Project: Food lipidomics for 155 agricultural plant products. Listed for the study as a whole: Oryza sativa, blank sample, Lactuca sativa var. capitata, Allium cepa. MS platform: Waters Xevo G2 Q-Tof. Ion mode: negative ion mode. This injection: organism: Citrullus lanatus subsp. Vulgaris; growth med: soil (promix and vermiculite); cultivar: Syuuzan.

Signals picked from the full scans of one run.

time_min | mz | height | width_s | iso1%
5.55 | 257.8216 | 2.7e2 | 5 | -
5.57 | 180.8393 | 7.5e2 | 21 | -
5.57 | 1006.5256 | 4.3e2 | 7 | -
5.57 | 1013.5605 | 3.2e2 | 7 | -
5.57 | 980.5452 | 3.0e2 | 7 | -
5.58 | 1003.5525 | 5.3e2 | 6 | -
5.58 | 1008.5581 | 5.2e2 | 4 | -
5.58 | 1011.5584 | 4.3e2 | 5 | -
5.58 | 1017.5578 | 4.2e2 | 5 | -
5.58 | 1001.5873 | 2.2e2 | 5 | -
5.60 | 1004.5576 | 5.7e2 | 4 | -
5.60 | 691.4343 | 5.5e2 | 9 | -
5.60 | 134.8963 | 2.6e2 | 13 | -
5.60 | 1081.4177 | 2.5e2 | 5 | -
5.60 | 1032.5596 | 2.3e2 | 6 | -
5.61 | 1054.5401 | 6.1e2 | 7 | -
5.61 | 982.5410 | 3.1e2 | 3 | -
5.61 | 872.6771 | 2.2e2 | 7 | -
5.63 | 930.5090 | 6.4e2 | 4 | -
5.63 | 997.5470 | 5.2e2 | 4 | -
5.63 | 990.5360 | 4.3e2 | 8 | -
5.64 | 895.6553 | 4.8e2 | 7 | -
5.64 | 1024.5911 | 2.4e2 | 3 | -
5.65 | 637.5937 | 7.2e2 | 8 | -
5.65 | 137.0048 | 3.7e2 | 13 | -
5.66 | 562.4876 | 6.3e2 | 3 | -
5.66 | 831.6743 | 5.3e2 | 5 | -
5.66 | 638.5865 | 4.0e2 | 9 | -
5.66 | 142.8811 | 2.7e2 | 8 | -
5.66 | 200.8621 | 2.1e2 | 8 | -
5.68 | 830.6724 | 5.5e2 | 5 | -
5.71 | 768.6396 | 5.6e2 | 7 | -
5.71 | 767.6428 | 3.4e2 | 7 | -
5.74 | 868.5959 | 4.9e2 | 13 | -
5.76 | 180.8413 | 6.6e2 | 13 | -
5.76 | 1079.7360 | 6.6e2 | 6 | -
5.76 | 1507.2502 | 4.6e2 | 6 | -
5.76 | 952.4991 | 4.0e2 | 9 | -
5.76 | 919.7123 | 3.4e2 | 6 | -
5.78 | 930.7167 | 6.2e2 | 4 | -
5.78 | 910.6969 | 5.1e2 | 4 | -
5.78 | 984.6901 | 4.5e2 | 10 | -
5.78 | 1050.5562 | 2.5e2 | 5 | 82
5.79 | 1052.5485 | 3.7e2 | 4 | -
5.79 | 1081.7468 | 3.2e2 | 5 | -
5.79 | 1028.7128 | 3.2e2 | 4 | -
5.79 | 322.7178 | 2.9e2 | 4 | -
5.79 | 318.7238 | 2.0e2 | 4 | -
5.80 | 1052.7397 | 2.9e2 | 4 | -
5.80 | 124.0533 | 2.4e2 | 4 | -
5.80 | 931.7366 | 2.3e2 | 5 | -
5.80 | 955.5367 | 2.2e2 | 4 | -
5.81 | 1063.7177 | 6.4e2 | 2 | 55
5.81 | 765.6211 | 5.6e2 | 6 | -
5.81 | 922.5899 | 3.5e2 | 5 | -
5.81 | 961.7194 | 2.2e2 | 4 | -
5.81 | 886.6457 | 2.1e2 | 9 | -
5.82 | 670.4579 | 5.3e2 | 4 | -
5.82 | 1090.7374 | 5.0e2 | 4 | -
5.82 | 160.8933 | 2.0e2 | 2 | -
5.82 | 106.0403 | 5.0e2 | 2 | -
5.83 | 101.9334 | 3.5e2 | 2 | -
5.83 | 130.0381 | 3.4e2 | 4 | -
5.83 | 691.4343 | 3.1e2 | 3 | -
5.83 | 695.4730 | 2.6e2 | 5 | 65
5.83 | 1063.7030 | 3.7e2 | 2 | 95
5.83 | 123.0549 | 2.6e2 | 4 | -
5.84 | 869.6074 | 4.1e2 | 2 | -
5.84 | 827.6337 | 2.8e2 | 2 | -
5.84 | 322.7148 | 2.7e2 | 3 | -
5.84 | 898.6420 | 6.8e2 | 3 | -
5.84 | 918.7232 | 6.6e2 | 2 | -
5.84 | 873.6374 | 6.0e2 | 2 | -
5.84 | 148.0544 | 2.5e2 | 4 | -
5.85 | 695.4624 | 4.1e2 | 15 | 41
5.85 | 136.0541 | 3.3e2 | 7 | -
5.85 | 1080.7563 | 3.0e2 | 1 | -
5.85 | 171.0662 | 2.3e2 | 2 | -
5.85 | 856.6385 | 2.8e2 | 3 | -
5.85 | 850.6139 | 2.4e2 | 2 | -
5.86 | 917.7026 | 6.6e2 | 2 | -
5.86 | 693.4433 | 6.4e2 | 2 | -
5.86 | 872.6282 | 6.2e2 | 2 | -
5.86 | 699.6373 | 5.6e2 | 1 | -
5.86 | 799.6116 | 4.6e2 | 1 | -
5.86 | 320.7211 | 2.4e2 | 2 | -
5.86 | 952.5084 | 2.2e2 | 2 | -
5.86 | 671.4657 | 6.2e2 | 4 | -
5.86 | 195.8098 | 5.7e2 | 1 | -
5.86 | 1002.7552 | 3.8e2 | 2 | -
5.86 | 683.6437 | 3.7e2 | 2 | -
5.86 | 219.8485 | 3.4e2 | 2 | -
5.87 | 299.1996 | 5.6e2 | 4 | -
5.87 | 798.5981 | 4.8e2 | 2 | -
5.87 | 910.5903 | 2.2e2 | 3 | -
5.87 | 828.5914 | 1.9e2 | 2 | -
5.87 | 1079.7371 | 6.5e2 | 3 | -
5.87 | 939.5355 | 4.9e2 | 4 | -
5.87 | 814.6283 | 4.1e2 | 2 | -
5.87 | 144.8830 | 4.1e2 | 2 | -
5.87 | 797.6185 | 2.8e2 | 2 | -
5.87 | 137.0075 | 2.4e2 | 2 | -
5.88 | 694.4511 | 2.4e2 | 3 | -
5.88 | 952.5280 | 2.4e2 | 5 | -
5.88 | 800.6170 | 7.5e2 | 3 | 60
5.88 | 868.6071 | 4.2e2 | 6 | -
5.88 | 683.6328 | 3.4e2 | 3 | -
5.88 | 682.6382 | 7.6e2 | 6 | -
5.88 | 691.4405 | 5.2e2 | 1 | -
5.88 | 766.6569 | 2.6e2 | 2 | -
5.88 | 115.9201 | 2.4e2 | 3 | -
5.88 | 148.0538 | 2.4e2 | 2 | -
5.89 | 715.6279 | 6.3e2 | 2 | -
5.89 | 144.8798 | 3.3e2 | 1 | -
5.89 | 909.6121 | 2.1e2 | 2 | -
5.89 | 688.6016 | 4.6e2 | 3 | -
5.89 | 840.6239 | 3.8e2 | 1 | -
5.89 | 875.6296 | 3.3e2 | 2 | -
5.89 | 872.6331 | 3.1e2 | 2 | -
5.89 | 690.5970 | 1.9e2 | 3 | -
5.90 | 802.5872 | 4.7e2 | 2 | -
5.90 | 199.8062 | 3.4e2 | 3 | -
5.90 | 859.6570 | 7.4e2 | 5 | -
5.90 | 895.6612 | 6.2e2 | 1 | -
5.90 | 1002.7462 | 3.8e2 | 2 | -
5.90 | 952.7472 | 3.1e2 | 3 | -
5.90 | 891.6685 | 2.6e2 | 4 | -
5.90 | 940.5501 | 2.5e2 | 2 | -
5.90 | 849.6296 | 6.4e2 | 4 | 56
5.90 | 159.9737 | 3.3e2 | 2 | -
5.90 | 855.6378 | 2.1e2 | 2 | -
5.91 | 747.6506 | 4.7e2 | 2 | -
5.91 | 257.8225 | 2.9e2 | 2 | -
5.91 | 694.4636 | 2.0e2 | 4 | -
5.91 | 101.9334 | 3.4e2 | 2 | -
5.92 | 812.6223 | 6.7e2 | 5 | -
5.92 | 1055.7561 | 5.3e2 | 6 | 69
5.92 | 889.6679 | 3.8e2 | 2 | -
5.92 | 887.6500 | 2.8e2 | 7 | -
5.92 | 897.6616 | 2.0e2 | 2 | -
5.92 | 1003.7461 | 1.9e2 | 3 | -
5.92 | 826.6108 | 6.5e2 | 3 | -
5.92 | 840.5758 | 3.0e2 | 5 | -
5.93 | 915.6913 | 6.9e2 | 5 | 39
5.93 | 890.6659 | 4.6e2 | 3 | -
5.93 | 952.7304 | 2.6e2 | 4 | -
5.94 | 749.6455 | 5.2e2 | 3 | 52
5.94 | 713.6450 | 3.5e2 | 4 | -
5.94 | 754.6448 | 3.3e2 | 4 | -
5.94 | 134.0391 | 3.2e2 | 4 | -
5.94 | 782.6137 | 3.1e2 | 5 | -
5.94 | 812.5691 | 2.0e2 | 4 | -
5.95 | 792.6023 | 4.5e2 | 4 | -
5.95 | 782.6546 | 3.4e2 | 3 | -
5.97 | 762.5961 | 5.5e2 | 3 | 77
5.97 | 800.5385 | 4.8e2 | 4 | -
5.97 | 199.8049 | 3.7e2 | 13 | -
5.97 | 779.6035 | 2.9e2 | 4 | -
5.98 | 703.6115 | 3.5e2 | 3 | -
5.98 | 691.4296 | 3.4e2 | 8 | -
5.98 | 144.8780 | 2.8e2 | 5 | -
5.98 | 182.8404 | 2.6e2 | 3 | -
5.99 | 671.4709 | 4.9e2 | 4 | -
5.99 | 766.6369 | 4.2e2 | 2 | -
5.99 | 926.6903 | 1.9e2 | 5 | -
5.99 | 136.8920 | 1.9e2 | 4 | -
6.00 | 876.6402 | 4.9e2 | 2 | -
6.00 | 765.6268 | 4.9e2 | 4 | -
6.00 | 695.4653 | 3.5e2 | 3 | -
6.00 | 134.8899 | 3.2e2 | 4 | -
6.00 | 902.6710 | 2.3e2 | 5 | -
6.00 | 901.6800 | 7.2e2 | 4 | -
6.00 | 909.6757 | 3.8e2 | 3 | -
6.00 | 912.6752 | 3.3e2 | 2 | -
6.00 | 811.6250 | 2.9e2 | 7 | -
6.00 | 1095.7343 | 2.4e2 | 2 | -
6.00 | 978.7514 | 2.4e2 | 3 | -
6.00 | 148.0512 | 2.3e2 | 8 | -
6.00 | 951.5173 | 2.1e2 | 7 | -
6.00 | 672.4634 | 2.0e2 | 4 | -
6.00 | 1099.7542 | 6.0e2 | 4 | 104
6.00 | 219.8459 | 5.1e2 | 6 | -
6.00 | 886.6597 | 4.0e2 | 2 | -
6.00 | 1045.6997 | 3.1e2 | 3 | -
6.00 | 939.5488 | 3.0e2 | 2 | -
6.00 | 187.9435 | 2.6e2 | 3 | -
6.00 | 255.8207 | 2.2e2 | 4 | -
6.01 | 894.6402 | 3.6e2 | 3 | -
6.01 | 1126.7114 | 3.2e2 | 3 | -
6.01 | 766.6184 | 2.4e2 | 2 | -
6.01 | 952.5269 | 2.2e2 | 2 | -
6.01 | 107.0273 | 1.9e2 | 3 | -
6.01 | 922.6932 | 7.6e2 | 5 | -
6.01 | 134.8944 | 3.9e2 | 9 | -
6.01 | 320.7168 | 3.4e2 | 4 | -
6.01 | 842.5933 | 3.3e2 | 5 | -
6.01 | 142.8832 | 3.0e2 | 15 | -
6.01 | 106.0430 | 2.1e2 | 2 | -
6.02 | 587.5081 | 4.3e2 | 4 | -
6.02 | 219.8496 | 3.9e2 | 2 | -
6.02 | 670.4573 | 3.5e2 | 11 | -
6.02 | 1116.7610 | 3.1e2 | 3 | -
6.02 | 924.7081 | 2.7e2 | 2 | -
6.03 | 845.6568 | 7.0e2 | 6 | -
6.03 | 197.8068 | 6.8e2 | 3 | -
6.03 | 894.6208 | 4.7e2 | 6 | -
6.03 | 1030.7732 | 2.6e2 | 3 | -
6.03 | 979.7463 | 2.4e2 | 3 | -
6.03 | 889.6338 | 3.8e2 | 5 | -
6.03 | 1087.7527 | 3.8e2 | 4 | 67
6.03 | 322.7072 | 2.2e2 | 3 | -
6.03 | 800.5541 | 2.1e2 | 3 | -
6.04 | 924.6108 | 5.3e2 | 3 | -
6.04 | 895.6380 | 2.5e2 | 5 | -
6.05 | 515.4991 | 2.9e2 | 5 | -
6.05 | 927.5768 | 2.8e2 | 7 | -
6.05 | 978.7659 | 1.9e2 | 6 | -
6.06 | 571.4785 | 3.7e2 | 5 | -
6.06 | 438.4407 | 3.0e2 | 4 | -
6.06 | 876.6494 | 2.5e2 | 3 | -
6.06 | 123.0587 | 2.4e2 | 4 | -
6.06 | 134.0363 | 2.0e2 | 5 | -
6.07 | 514.4918 | 3.3e2 | 6 | -
6.07 | 137.0113 | 2.6e2 | 7 | -
6.08 | 197.8082 | 6.7e2 | 9 | -
6.08 | 924.6015 | 6.6e2 | 2 | 74
6.08 | 669.4413 | 5.4e2 | 3 | -
6.08 | 926.5596 | 4.4e2 | 5 | -
6.08 | 747.6125 | 3.1e2 | 7 | -
6.08 | 939.5374 | 2.2e2 | 3 | -
6.09 | 1054.7622 | 2.5e2 | 6 | -
6.10 | 911.6192 | 3.5e2 | 6 | -
6.10 | 600.5281 | 2.8e2 | 2 | -
6.10 | 766.6137 | 5.2e2 | 5 | -
6.10 | 144.8813 | 4.4e2 | 5 | -
6.10 | 693.4589 | 4.0e2 | 2 | -
6.10 | 672.4736 | 2.8e2 | 7 | -
6.10 | 1053.7842 | 2.7e2 | 3 | -
6.10 | 107.0243 | 2.6e2 | 8 | -
6.10 | 812.6344 | 2.3e2 | 2 | -
6.11 | 160.8459 | 2.5e2 | 1 | -
6.12 | 938.5504 | 5.2e2 | 9 | -
6.13 | 704.6209 | 5.5e2 | 3 | -
6.13 | 136.0471 | 3.1e2 | 8 | -
6.14 | 704.6122 | 7.1e2 | 4 | -
6.14 | 902.6945 | 4.5e2 | 3 | -
6.14 | 732.6212 | 3.2e2 | 2 | -
6.14 | 1439.9078 | 2.7e2 | 4 | 74
6.14 | 219.8472 | 2.6e2 | 6 | -
6.15 | 871.6684 | 5.8e2 | 3 | -
6.15 | 1053.7595 | 3.7e2 | 5 | -
6.15 | 667.6453 | 2.8e2 | 2 | -
6.15 | 742.6713 | 2.7e2 | 5 | -
6.15 | 1057.7722 | 5.5e2 | 3 | -
6.15 | 873.6448 | 2.6e2 | 5 | -
6.16 | 883.6577 | 6.2e2 | 5 | -
6.16 | 705.6188 | 3.2e2 | 4 | -
6.17 | 589.5241 | 7.7e2 | 4 | -
6.17 | 1067.7548 | 3.4e2 | 5 | -
6.17 | 320.7235 | 2.0e2 | 4 | -
6.17 | 883.6697 | 7.5e2 | 4 | 38
6.17 | 937.5410 | 6.1e2 | 9 | -
6.17 | 1058.7667 | 4.3e2 | 2 | -
6.17 | 1006.7453 | 4.0e2 | 4 | -
6.17 | 939.5588 | 3.5e2 | 5 | -
6.18 | 792.6743 | 3.2e2 | 5 | -
6.18 | 840.5743 | 2.3e2 | 4 | -
6.18 | 541.4684 | 5.7e2 | 7 | 43
6.18 | 714.6216 | 3.8e2 | 5 | -
6.18 | 299.2062 | 3.0e2 | 4 | -
6.20 | 876.6590 | 6.0e2 | 6 | -
6.20 | 671.4695 | 5.5e2 | 12 | -
6.20 | 794.6715 | 5.0e2 | 3 | -
6.20 | 134.8956 | 3.0e2 | 4 | -
6.21 | 741.6391 | 5.0e2 | 4 | -
6.21 | 888.5070 | 3.9e2 | 3 | -
6.21 | 137.0083 | 3.3e2 | 4 | -
6.21 | 137.0369 | 3.1e2 | 3 | -
6.21 | 822.6542 | 3.0e2 | 4 | -
6.22 | 793.6739 | 5.0e2 | 4 | -
6.22 | 695.4737 | 3.9e2 | 8 | -
6.22 | 798.6802 | 2.4e2 | 5 | -
6.22 | 828.5963 | 2.2e2 | 4 | -
6.23 | 825.6490 | 3.0e2 | 7 | -
6.23 | 823.6680 | 2.7e2 | 2 | -
6.23 | 951.5100 | 2.6e2 | 4 | -
6.24 | 838.6199 | 3.5e2 | 3 | -
6.24 | 792.6899 | 3.5e2 | 6 | -
6.24 | 1066.7436 | 2.5e2 | 2 | -
6.24 | 107.0220 | 2.1e2 | 2 | -
6.24 | 710.6652 | 4.8e2 | 2 | -
6.24 | 1113.7729 | 3.6e2 | 4 | 56
6.25 | 747.6353 | 6.9e2 | 1 | -
6.25 | 961.7342 | 6.6e2 | 3 | -
6.25 | 870.6431 | 5.0e2 | 7 | -
6.25 | 911.6776 | 4.9e2 | 3 | -
6.25 | 672.4711 | 2.8e2 | 4 | -
6.25 | 320.7109 | 5.8e2 | 1 | -
6.25 | 786.6088 | 4.5e2 | 2 | -
6.25 | 952.5343 | 2.3e2 | 2 | -
6.25 | 150.0669 | 2.2e2 | 3 | -
6.26 | 901.6650 | 3.2e2 | 3 | -
6.26 | 130.0420 | 2.5e2 | 4 | -
6.26 | 148.0505 | 3.6e2 | 4 | -
6.26 | 320.7188 | 3.4e2 | 4 | -
6.26 | 122.0358 | 2.1e2 | 4 | -
6.26 | 1115.7838 | 2.0e2 | 1 | -
6.27 | 876.6634 | 7.3e2 | 3 | -
6.27 | 851.6461 | 5.0e2 | 4 | -
6.27 | 962.7240 | 3.6e2 | 2 | -
6.27 | 959.7515 | 3.4e2 | 2 | -
6.27 | 671.4603 | 6.5e2 | 7 | -
6.27 | 854.6541 | 5.7e2 | 3 | 27
6.27 | 937.5524 | 4.7e2 | 2 | -
6.27 | 902.6712 | 4.6e2 | 6 | -
6.27 | 1091.7415 | 4.5e2 | 4 | -
6.27 | 694.4544 | 2.5e2 | 5 | -
6.27 | 938.6361 | 2.2e2 | 4 | -
6.27 | 1092.7508 | 5.0e2 | 4 | 108
6.27 | 842.6506 | 3.7e2 | 3 | -
6.27 | 1118.7661 | 3.5e2 | 4 | -
6.27 | 1440.8989 | 3.0e2 | 3 | -
6.28 | 787.5949 | 4.8e2 | 2 | -
6.28 | 1093.7410 | 4.4e2 | 3 | -
6.28 | 903.6611 | 4.1e2 | 2 | -
6.28 | 159.9745 | 3.1e2 | 2 | -
6.28 | 877.6635 | 4.9e2 | 3 | -
6.28 | 1103.7618 | 4.0e2 | 2 | -
6.28 | 888.6910 | 2.0e2 | 3 | -
6.29 | 750.6169 | 5.7e2 | 3 | -
6.29 | 868.6194 | 3.9e2 | 2 | -
6.29 | 124.0491 | 2.4e2 | 1 | -
6.29 | 946.7544 | 2.3e2 | 3 | -
6.29 | 842.5949 | 2.1e2 | 5 | -
6.29 | 197.8105 | 6.8e2 | 3 | -
6.29 | 1119.7734 | 2.1e2 | 4 | -
6.30 | 875.6580 | 4.7e2 | 2 | -
6.30 | 322.7150 | 4.1e2 | 2 | -
6.30 | 221.8446 | 3.1e2 | 2 | -
6.30 | 796.6188 | 3.5e2 | 2 | -
6.30 | 940.5595 | 2.9e2 | 2 | -
6.30 | 937.6399 | 2.4e2 | 3 | -
6.30 | 884.6194 | 2.6e2 | 3 | -
6.31 | 842.6610 | 4.2e2 | 4 | -
6.31 | 876.6622 | 3.8e2 | 5 | -
6.32 | 870.5682 | 7.5e2 | 6 | 30
6.32 | 691.4319 | 6.4e2 | 5 | -
6.32 | 693.4516 | 5.1e2 | 8 | -
6.33 | 219.8418 | 2.8e2 | 4 | -
6.34 | 853.6617 | 4.1e2 | 3 | -
6.35 | 828.6511 | 6.4e2 | 6 | -
6.36 | 1074.7512 | 2.8e2 | 4 | -
6.37 | 524.5170 | 4.7e2 | 6 | -
6.37 | 747.6522 | 4.0e2 | 3 | -
6.37 | 1047.7463 | 4.0e2 | 5 | 80
6.37 | 107.0293 | 3.8e2 | 5 | -
6.37 | 672.4562 | 3.4e2 | 4 | -
6.37 | 808.6297 | 2.0e2 | 3 | -
6.38 | 695.4654 | 5.0e2 | 7 | -
6.38 | 748.6412 | 4.3e2 | 2 | -
6.38 | 585.4894 | 3.1e2 | 2 | -
6.38 | 743.6622 | 2.8e2 | 4 | -
6.38 | 1444.9185 | 2.4e2 | 2 | -
6.38 | 726.6672 | 6.6e2 | 5 | -
6.38 | 757.6724 | 5.7e2 | 3 | -
6.38 | 870.6456 | 4.8e2 | 4 | -
6.38 | 774.6662 | 4.4e2 | 2 | -
6.39 | 142.8848 | 3.3e2 | 3 | -
6.39 | 939.5340 | 2.4e2 | 3 | -
6.39 | 886.6969 | 7.3e2 | 3 | 16
6.39 | 671.4705 | 6.4e2 | 8 | -
6.39 | 746.6484 | 6.0e2 | 3 | -
6.40 | 743.6502 | 2.8e2 | 2 | 53
6.40 | 586.5016 | 2.7e2 | 3 | -
6.40 | 871.6331 | 4.2e2 | 3 | -
6.40 | 1017.7509 | 2.9e2 | 2 | -
6.40 | 106.0423 | 2.4e2 | 3 | -
6.40 | 1055.7746 | 5.4e2 | 4 | -
6.41 | 1056.7897 | 6.4e2 | 2 | -
6.41 | 841.6073 | 2.5e2 | 3 | -
6.41 | 136.0539 | 2.0e2 | 1 | -
6.41 | 829.6566 | 2.2e2 | 2 | -
6.41 | 137.0063 | 2.0e2 | 2 | -
6.42 | 852.6417 | 5.6e2 | 7 | -
6.42 | 138.0174 | 2.9e2 | 2 | -
6.43 | 119.0242 | 3.7e2 | 3 | -
6.43 | 221.8440 | 2.8e2 | 5 | -
6.43 | 144.8826 | 5.1e2 | 2 | -
6.43 | 299.2003 | 5.9e2 | 5 | -
6.43 | 939.5581 | 3.2e2 | 2 | -
6.43 | 694.4631 | 3.0e2 | 5 | -
6.43 | 886.6804 | 2.6e2 | 3 | -
6.43 | 130.0400 | 2.4e2 | 2 | -
6.43 | 1091.7326 | 2.2e2 | 3 | -
6.44 | 1068.7592 | 4.9e2 | 4 | -
6.44 | 696.4755 | 2.0e2 | 2 | -
6.45 | 722.6702 | 4.6e2 | 3 | -
6.45 | 853.6463 | 6.2e2 | 3 | -
6.45 | 199.8057 | 4.8e2 | 17 | -
6.45 | 882.6473 | 4.7e2 | 4 | -
